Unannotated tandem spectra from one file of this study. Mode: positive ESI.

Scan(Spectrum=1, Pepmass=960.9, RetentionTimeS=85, peakList={
    259.8: 4,
    301.7: 4,
    304.0: 8,
    304.1: 6,
    316.9: 18,
    322.1: 100,
    322.1: 18,
    337.7: 29,
    353.0: 5,
    354.0: 9,
    370.8: 4,
    391.3: 6,
    397.1: 8,
    397.1: 6,
    397.1: 5,
    397.2: 5,
    398.1: 6,
    459.5: 4,
    459.6: 54,
    460.5: 5,
    469.3: 4,
    524.6: 9,
    540.5: 9,
    541.9: 4,
    643.1: 5,
    643.2: 15,
    655.3: 9,
    661.9: 34,
    697.3: 6,
    739.7: 11,
    753.4: 5,
    774.8: 9,
    805.5: 5,
    810.5: 5,
    958.3: 6,
    960.9: 36
})

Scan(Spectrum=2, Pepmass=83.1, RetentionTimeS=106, peakList={
    50.9: 7,
    51.5: 9,
    54.4: 6,
    55.2: 6,
    56.1: 6,
    58.6: 7,
    60.0: 5,
    60.1: 7,
    60.4: 5,
    61.3: 6,
    65.9: 6,
    67.5: 7,
    69.9: 5,
    71.4: 6,
    73.5: 5,
    80.5: 21,
    80.5: 100,
    81.0: 6
})

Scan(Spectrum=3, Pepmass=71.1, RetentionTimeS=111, peakList={
    51.5: 100,
    52.1: 51,
    52.5: 51,
    53.8: 79,
    60.3: 53,
    61.3: 52,
    68.6: 59
})

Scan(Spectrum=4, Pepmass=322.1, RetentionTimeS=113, peakList={
    80.5: 8,
    80.5: 63,
    86.1: 10,
    86.1: 9,
    86.1: 15,
    97.8: 6,
    102.4: 7,
    107.4: 6,
    115.1: 7,
    135.1: 8,
    136.8: 18,
    160.8: 7,
    165.5: 19,
    169.9: 17,
    173.9: 10,
    176.5: 13,
    176.5: 8,
    189.0: 9,
    189.1: 17,
    189.1: 89,
    189.2: 21,
    189.2: 9,
    189.3: 7,
    193.6: 10,
    193.7: 32,
    193.8: 17,
    197.1: 11,
    201.3: 9,
    201.4: 22,
    215.6: 8,
    215.6: 10,
    225.2: 9,
    304.0: 11,
    304.0: 10,
    316.8: 50,
    322.1: 100
})

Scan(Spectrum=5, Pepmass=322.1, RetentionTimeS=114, peakList={
    75.7: 4,
    81.0: 6,
    86.0: 5,
    86.1: 10,
    86.1: 10,
    86.1: 6,
    112.7: 6,
    130.0: 4,
    136.8: 5,
    138.3: 5,
    146.1: 6,
    165.5: 6,
    169.9: 11,
    176.5: 8,
    176.5: 7,
    176.5: 6,
    184.9: 4,
    189.0: 5,
    189.1: 8,
    189.1: 52,
    189.2: 9,
    193.7: 7,
    194.6: 5,
    197.0: 5,
    201.4: 20,
    204.3: 4,
    215.6: 6,
    215.6: 6,
    225.2: 5,
    241.5: 9,
    259.8: 5,
    304.0: 5,
    316.8: 7,
    316.8: 19,
    322.1: 100,
    322.1: 14
})

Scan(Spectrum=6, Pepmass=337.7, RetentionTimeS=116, peakList={
    80.5: 24,
    80.5: 66,
    107.3: 10,
    115.1: 12,
    115.2: 10,
    135.1: 10,
    136.8: 11,
    138.3: 11,
    146.1: 11,
    163.8: 10,
    165.5: 18,
    169.9: 31,
    176.5: 17,
    189.0: 10,
    189.0: 12,
    189.1: 19,
    189.1: 100,
    189.2: 11,
    189.2: 10,
    193.7: 19,
    193.8: 9,
    197.0: 13,
    201.3: 22,
    201.3: 11,
    201.4: 62,
    201.4: 14,
    225.2: 12,
    240.3: 11,
    269.3: 12,
    303.0: 16,
    316.8: 29,
    322.1: 16,
    322.1: 75,
    322.1: 14,
    335.8: 15,
    337.7: 11
})

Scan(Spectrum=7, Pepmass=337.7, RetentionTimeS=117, peakList={
    86.0: 5,
    86.1: 12,
    86.1: 13,
    86.1: 8,
    93.5: 5,
    102.4: 5,
    115.1: 6,
    136.8: 14,
    147.1: 5,
    169.9: 16,
    176.5: 11,
    184.9: 5,
    189.0: 5,
    189.1: 11,
    189.1: 59,
    189.2: 10,
    189.2: 7,
    193.6: 10,
    193.7: 21,
    193.8: 10,
    201.3: 9,
    201.4: 22,
    201.5: 5,
    210.4: 9,
    215.5: 5,
    215.6: 12,
    241.5: 10,
    303.0: 6,
    304.0: 6,
    304.1: 6,
    304.2: 6,
    316.8: 11,
    316.8: 12,
    316.8: 12,
    322.1: 100,
    337.7: 31
})

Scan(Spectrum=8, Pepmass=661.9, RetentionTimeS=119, peakList={
    176.5: 7,
    189.0: 6,
    189.1: 12,
    189.1: 61,
    189.1: 61,
    189.2: 12,
    193.6: 8,
    193.7: 22,
    193.8: 11,
    194.6: 8,
    201.3: 11,
    201.3: 7,
    201.4: 35,
    201.4: 11,
    204.3: 9,
    215.6: 15,
    215.6: 6,
    259.8: 7,
    280.1: 7,
    304.0: 14,
    304.0: 7,
    316.8: 9,
    322.1: 24,
    322.1: 100,
    328.8: 6,
    337.7: 15,
    345.9: 7,
    397.1: 26,
    397.2: 6,
    459.6: 24,
    540.4: 8,
    540.5: 10,
    553.0: 8,
    584.5: 7,
    643.2: 13,
    661.9: 36
})

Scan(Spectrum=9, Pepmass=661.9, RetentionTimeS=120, peakList={
    176.5: 6,
    189.0: 5,
    189.0: 5,
    189.0: 8,
    189.1: 47,
    189.2: 9,
    193.6: 4,
    193.7: 5,
    194.6: 7,
    197.0: 4,
    201.4: 14,
    201.4: 4,
    204.3: 7,
    210.4: 6,
    225.2: 7,
    240.2: 5,
    241.5: 5,
    259.7: 8,
    303.0: 4,
    304.0: 7,
    316.8: 14,
    316.8: 18,
    322.1: 100,
    322.1: 10,
    328.7: 4,
    337.7: 27,
    345.9: 5,
    397.0: 4,
    397.1: 10,
    429.4: 6,
    459.6: 13,
    524.5: 5,
    540.5: 11,
    584.4: 4,
    643.2: 7,
    661.9: 25
})

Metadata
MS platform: LTQ Orbitrap Discovery (Thermo Scientific)
Preparation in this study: Reference compounds analysed by flow injection or reverse-phase UHPLC (Hypersil GOLD C18 1.9 um, 2.1 x 150 mm, Accela) on an LTQ Orbitrap with ESI, positive mode.
This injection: material: standard: N-Tiglylglycine; run type: standard
Study: MetaboLights MTBLS20 - GNPS Annotation of the human adult urinary metabolome and metabolite identification using ultra high performance liquid chromatography coupled to a LTQ-Orbitrap mass spectrometer
Tags: Homo sapiens
